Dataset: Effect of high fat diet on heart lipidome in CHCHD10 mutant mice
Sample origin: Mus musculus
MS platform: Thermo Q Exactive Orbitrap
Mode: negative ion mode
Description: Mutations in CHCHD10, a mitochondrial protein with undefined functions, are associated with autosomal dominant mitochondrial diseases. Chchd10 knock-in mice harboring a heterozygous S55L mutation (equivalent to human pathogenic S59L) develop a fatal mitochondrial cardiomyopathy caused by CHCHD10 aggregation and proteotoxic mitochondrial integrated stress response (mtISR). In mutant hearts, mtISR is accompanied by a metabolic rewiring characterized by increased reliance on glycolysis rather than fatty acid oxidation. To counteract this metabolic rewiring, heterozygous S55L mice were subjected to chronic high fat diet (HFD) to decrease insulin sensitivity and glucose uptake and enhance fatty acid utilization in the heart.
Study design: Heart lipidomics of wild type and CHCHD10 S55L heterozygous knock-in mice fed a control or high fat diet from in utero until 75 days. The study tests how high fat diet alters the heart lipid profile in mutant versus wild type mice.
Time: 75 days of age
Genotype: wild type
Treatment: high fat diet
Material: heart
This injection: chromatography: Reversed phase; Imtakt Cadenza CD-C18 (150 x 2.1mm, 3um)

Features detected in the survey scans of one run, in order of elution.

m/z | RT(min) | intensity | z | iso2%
877.5251 | 16.38 | 2.5e5 | - | -
1454.0960 | 16.38 | 1.8e5 | 1 | -
1579.1430 | 16.38 | 1.4e5 | 1 | 59
895.4953 | 16.38 | 1.2e5 | 1 | -
945.5112 | 16.38 | 1.1e5 | - | -
649.9518 | 16.38 | 5.3e4 | - | -
832.5431 | 16.40 | 3.7e5 | 1 | -
831.5272 | 16.40 | 2.6e5 | - | -
1467.1210 | 16.40 | 1.3e5 | 1 | -
297.1521 | 16.40 | 1.0e5 | - | -
970.5787 | 16.40 | 7.2e4 | - | -
747.0401 | 16.40 | 6.2e4 | - | -
1518.1198 | 16.41 | 2.7e5 | 1 | 39
1541.0617 | 16.41 | 5.9e4 | - | -
809.5182 | 16.43 | 6.2e5 | 1 | 19
806.5358 | 16.43 | 1.2e5 | - | -
346.0545 | 16.43 | 7.9e4 | - | -
231.9309 | 16.45 | 3.5e5 | - | -
1559.0743 | 16.45 | 3.2e5 | 1 | -
918.4797 | 16.45 | 3.0e5 | - | -
902.5193 | 16.45 | 2.6e5 | - | -
924.4976 | 16.45 | 2.4e5 | - | -
925.5036 | 16.45 | 2.4e5 | - | -
892.4885 | 16.45 | 1.9e5 | 1 | -
975.4558 | 16.45 | 1.6e5 | 1 | -
634.8809 | 16.45 | 1.4e5 | - | -
473.2818 | 16.45 | 1.1e5 | - | -
233.1538 | 16.45 | 9.5e4 | - | -
325.1839 | 16.47 | 3.3e5 | - | -
860.5434 | 16.47 | 2.9e5 | - | -
979.4520 | 16.47 | 2.8e5 | 1 | -
919.5039 | 16.47 | 2.5e5 | - | -
903.5207 | 16.47 | 2.5e5 | - | -
339.1995 | 16.47 | 2.2e5 | 1 | -
833.8855 | 16.47 | 1.7e5 | - | -
936.4527 | 16.47 | 1.7e5 | - | -
782.5351 | 16.47 | 1.6e5 | - | -
1366.9752 | 16.47 | 1.5e5 | - | -
932.5029 | 16.47 | 1.4e5 | - | -
799.6280 | 16.47 | 1.3e5 | - | -
747.4957 | 16.49 | 4.3e5 | - | -
208.6345 | 16.49 | 3.7e5 | - | -
872.4859 | 16.49 | 2.6e5 | 1 | -
694.9938 | 16.49 | 2.0e5 | - | -
760.5213 | 16.49 | 1.9e5 | - | -
835.1676 | 16.49 | 1.7e5 | - | -
208.7599 | 16.49 | 6.9e4 | - | -
1572.1680 | 16.51 | 2.9e5 | 1 | 60
208.8853 | 16.51 | 1.7e5 | - | -
1566.0705 | 16.51 | 1.5e5 | - | -
781.6297 | 16.53 | 4.6e5 | - | -
722.6151 | 16.53 | 3.3e5 | 1 | -
850.6253 | 16.53 | 2.9e5 | 1 | -
207.6350 | 16.53 | 1.5e5 | - | -
1564.1985 | 16.55 | 5.0e5 | 1 | 50
880.5967 | 16.55 | 4.3e5 | - | -
1558.1067 | 16.55 | 1.9e5 | - | -
810.5660 | 16.55 | 1.5e5 | - | -
827.1925 | 16.57 | 3.3e5 | - | -
956.5184 | 16.57 | 2.7e5 | - | -
878.5301 | 16.59 | 2.4e5 | - | -
206.7680 | 16.59 | 1.8e5 | - | -
848.5429 | 16.61 | 6.9e5 | - | -
825.9498 | 16.61 | 3.2e5 | 1 | -
1559.1057 | 16.61 | 2.5e5 | - | -
759.5178 | 16.63 | 3.3e5 | - | -
206.8935 | 16.63 | 3.3e5 | - | -
910.5210 | 16.63 | 2.3e5 | - | -
213.8257 | 16.64 | 2.3e5 | - | -
849.5479 | 16.66 | 4.1e5 | - | -
884.8737 | 16.68 | 3.3e5 | - | -
864.5775 | 16.68 | 2.8e5 | - | -
869.5677 | 16.70 | 5.2e5 | - | -
842.5466 | 16.72 | 6.8e5 | - | -
221.6407 | 16.72 | 5.4e5 | - | -
221.5153 | 16.72 | 2.1e5 | - | -
732.4963 | 16.74 | 6.8e5 | - | -
825.5060 | 16.74 | 2.2e5 | - | -
213.1468 | 16.74 | 1.4e5 | - | -
885.6912 | 16.76 | 4.1e5 | - | -
887.2493 | 16.76 | 3.0e5 | - | -
763.0648 | 16.78 | 3.5e5 | - | -
205.1476 | 16.78 | 2.9e5 | - | -
311.1684 | 16.80 | 5.1e5 | - | -
892.4648 | 16.80 | 3.2e5 | - | -
231.9310 | 16.80 | 3.0e5 | - | -
1225.7784 | 16.84 | 2.6e5 | - | -
874.5595 | 16.85 | 3.5e5 | - | -
327.2324 | 16.85 | 9.1e4 | - | -
851.5209 | 16.87 | 3.1e5 | - | -
759.5167 | 16.87 | 2.4e5 | - | -
233.1541 | 16.87 | 1.2e5 | - | -
219.0140 | 16.87 | 1.2e5 | - | -
918.4832 | 16.89 | 2.3e5 | - | -
587.3272 | 16.89 | 1.1e5 | - | -
760.5150 | 16.91 | 4.6e5 | - | -
1584.1194 | 16.91 | 3.5e5 | 1 | -
787.9411 | 16.91 | 2.8e5 | - | -
902.5521 | 16.93 | 5.6e5 | 1 | -
758.5125 | 16.93 | 5.1e5 | - | -
854.5314 | 16.93 | 2.3e5 | - | -
772.5295 | 16.97 | 6.1e5 | - | -
200.6423 | 16.97 | 6.1e5 | - | -
720.4973 | 16.97 | 5.3e5 | - | -
200.8932 | 16.97 | 2.6e5 | - | -
1537.0553 | 16.99 | 3.6e5 | 1 | 53
200.7678 | 16.99 | 1.0e5 | - | -
795.5341 | 17.03 | 2.9e5 | - | -
1573.1033 | 17.05 | 6.7e5 | - | -
769.5536 | 17.05 | 5.7e5 | - | -
1559.0488 | 17.05 | 3.6e5 | - | -
932.5181 | 17.05 | 2.0e5 | - | -
203.8554 | 17.05 | 7.6e4 | - | -
1595.1104 | 17.06 | 6.2e5 | - | -
929.5363 | 17.06 | 3.8e5 | - | -
829.6609 | 17.06 | 3.7e5 | - | -
904.6063 | 17.06 | 3.7e5 | 1 | -
821.5536 | 17.06 | 2.6e5 | - | -
747.4622 | 17.10 | 3.8e5 | - | -
207.1465 | 17.10 | 2.7e5 | - | -
878.5545 | 17.10 | 2.3e5 | - | -
829.5134 | 17.10 | 1.9e5 | - | -
1529.0766 | 17.10 | 1.2e5 | - | -
207.3975 | 17.10 | 1.2e5 | - | -
880.5489 | 17.12 | 1.7e5 | - | -
662.4777 | 17.12 | 1.1e5 | - | -
867.5878 | 17.14 | 1.3e5 | - | -
890.5919 | 17.14 | 9.8e4 | - | -
879.5564 | 17.16 | 1.1e5 | - | -
236.1051 | 17.16 | 9.9e4 | - | -
877.4774 | 17.16 | 9.9e4 | - | -
1511.0289 | 17.18 | 1.2e5 | - | -
913.5419 | 17.18 | 1.1e5 | - | -
953.5364 | 17.20 | 3.1e5 | 1 | -
894.5452 | 17.20 | 2.2e5 | - | -
822.5653 | 17.20 | 1.7e5 | 1 | -
964.5493 | 17.20 | 1.4e5 | - | -
938.5355 | 17.20 | 9.0e4 | - | -
759.5184 | 17.20 | 6.9e4 | - | -
840.5763 | 17.22 | 4.0e5 | 1 | -
873.5507 | 17.22 | 1.7e5 | 1 | -
900.5705 | 17.22 | 8.4e4 | - | -
858.5235 | 17.24 | 2.6e5 | 1 | -
800.5443 | 17.24 | 1.9e5 | - | -
817.5700 | 17.24 | 1.3e5 | - | -
904.5688 | 17.26 | 5.6e5 | 1 | -
1522.0835 | 17.26 | 5.2e5 | 1 | 50
688.4926 | 17.26 | 4.1e5 | 1 | -
1487.0310 | 17.26 | 2.3e5 | 1 | -
723.5171 | 17.26 | 2.2e5 | - | -
823.4848 | 17.26 | 1.9e5 | - | -
689.5595 | 17.26 | 1.3e5 | - | -
808.5493 | 17.26 | 1.0e5 | - | -
809.5519 | 17.26 | 9.7e4 | - | -
1597.1073 | 17.26 | 9.6e4 | - | -
1530.0826 | 17.28 | 4.2e5 | - | -
1497.0699 | 17.28 | 3.3e5 | 1 | -
1528.0345 | 17.28 | 3.1e5 | 1 | -
708.4976 | 17.28 | 2.3e5 | - | -
801.5037 | 17.28 | 2.0e5 | - | -
1502.0203 | 17.28 | 1.5e5 | 1 | -
1580.0948 | 17.28 | 1.1e5 | - | -
561.4887 | 17.28 | 1.0e5 | - | -
634.8816 | 17.28 | 9.9e4 | - | -
946.5801 | 17.28 | 9.6e4 | - | -
752.5235 | 17.28 | 8.8e4 | - | -
326.1872 | 17.28 | 5.3e4 | - | -
1478.0217 | 17.29 | 6.8e5 | 1 | 44
868.4654 | 17.29 | 2.0e5 | - | -
1266.9826 | 17.29 | 1.4e5 | - | -
823.5487 | 17.31 | 2.2e5 | - | -
696.4969 | 17.31 | 1.4e5 | - | -
1526.0298 | 17.31 | 1.3e5 | 1 | -
1584.1212 | 17.31 | 1.0e5 | - | -
778.5316 | 17.31 | 8.3e4 | - | -
869.5664 | 17.33 | 6.1e5 | 1 | -
1556.1029 | 17.33 | 5.2e5 | 1 | -
1513.0467 | 17.33 | 3.0e5 | 1 | 46
709.5013 | 17.33 | 1.2e5 | - | -
842.5494 | 17.35 | 5.4e5 | 1 | 51
1581.1071 | 17.35 | 3.4e5 | 1 | 60
1552.0417 | 17.35 | 2.4e5 | 1 | -
806.5337 | 17.35 | 1.9e5 | - | -
1466.9691 | 17.35 | 1.5e5 | - | -
213.1470 | 17.35 | 1.2e5 | - | -
827.5202 | 17.37 | 2.8e5 | - | -
794.5649 | 17.37 | 1.9e5 | - | -
690.0056 | 17.37 | 1.2e5 | - | -
1539.0625 | 17.39 | 4.7e5 | 1 | 65
744.5630 | 17.39 | 3.6e5 | 1 | -
776.5200 | 17.39 | 3.3e5 | 1 | -
1366.9759 | 17.39 | 2.0e5 | - | -
900.4985 | 17.39 | 1.4e5 | 1 | -
766.0891 | 17.39 | 8.1e4 | - | -
201.6905 | 17.39 | 7.4e4 | - | -
689.0062 | 17.39 | 6.6e4 | - | -
793.6072 | 17.41 | 3.7e5 | 1 | -
219.0142 | 17.41 | 2.1e5 | - | -
763.9746 | 17.41 | 1.4e5 | - | -
877.5780 | 17.41 | 1.3e5 | - | -
